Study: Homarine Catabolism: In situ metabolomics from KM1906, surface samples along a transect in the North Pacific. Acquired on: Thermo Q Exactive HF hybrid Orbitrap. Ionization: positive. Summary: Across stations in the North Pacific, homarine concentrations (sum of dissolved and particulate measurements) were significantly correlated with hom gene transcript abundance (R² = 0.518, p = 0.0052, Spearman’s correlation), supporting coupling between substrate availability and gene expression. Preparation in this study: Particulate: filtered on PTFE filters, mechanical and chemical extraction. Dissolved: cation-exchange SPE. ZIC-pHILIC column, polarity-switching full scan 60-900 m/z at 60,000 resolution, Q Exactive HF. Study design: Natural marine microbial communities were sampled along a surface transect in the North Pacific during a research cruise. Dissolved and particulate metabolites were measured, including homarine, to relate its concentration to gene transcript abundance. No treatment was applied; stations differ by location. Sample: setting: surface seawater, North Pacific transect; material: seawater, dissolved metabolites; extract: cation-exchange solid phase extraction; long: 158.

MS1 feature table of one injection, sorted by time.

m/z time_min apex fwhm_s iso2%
143.045 10.04 1.9e4 16 -
314.147 10.04 1.8e4 27 -
73.085 10.04 1.7e4 26 -
188.027 10.06 3.7e4 68 -
228.123 10.06 2.1e4 31 -
95.019 10.06 1.8e4 11 -
140.144 10.06 1.6e4 39 -
265.118 10.07 1.9e4 8 -
236.149 10.09 5.9e4 16 -
107.061 10.09 2.1e4 32 -
196.061 10.09 1.8e4 11 -
128.144 10.09 1.5e4 35 -
680.481 10.09 1.5e4 22 -
152.046 10.12 6.0e4 16 -
253.029 10.12 2.4e4 15 -
115.087 10.12 1.8e4 19 -
193.134 10.12 1.7e4 11 -
289.176 10.12 1.7e4 11 -
252.026 10.12 1.6e4 18 -
296.918 10.12 1.6e4 15 -
213.036 10.14 7.2e4 17 -
239.026 10.14 4.9e4 19 -
257.037 10.15 5.2e4 16 -
181.011 10.15 4.8e4 16 -
188.092 10.17 2.5e4 22 -
188.128 10.17 1.8e4 12 -
294.878 10.17 1.8e4 6 -
333.056 10.17 1.6e4 17 -
230.065 10.18 2.0e4 10 -
122.072 10.18 1.6e4 28 -
205.069 10.20 4.2e4 24 -
124.100 10.20 2.0e4 22 -
216.123 10.20 1.9e4 19 -
381.298 10.20 1.6e4 9 -
268.118 10.20 1.5e4 20 -
155.118 10.21 1.5e4 18 -
224.113 10.23 2.8e4 28 -
399.110 10.23 1.6e4 20 -
162.985 10.25 3.3e4 72 -
120.085 10.25 2.9e4 15 -
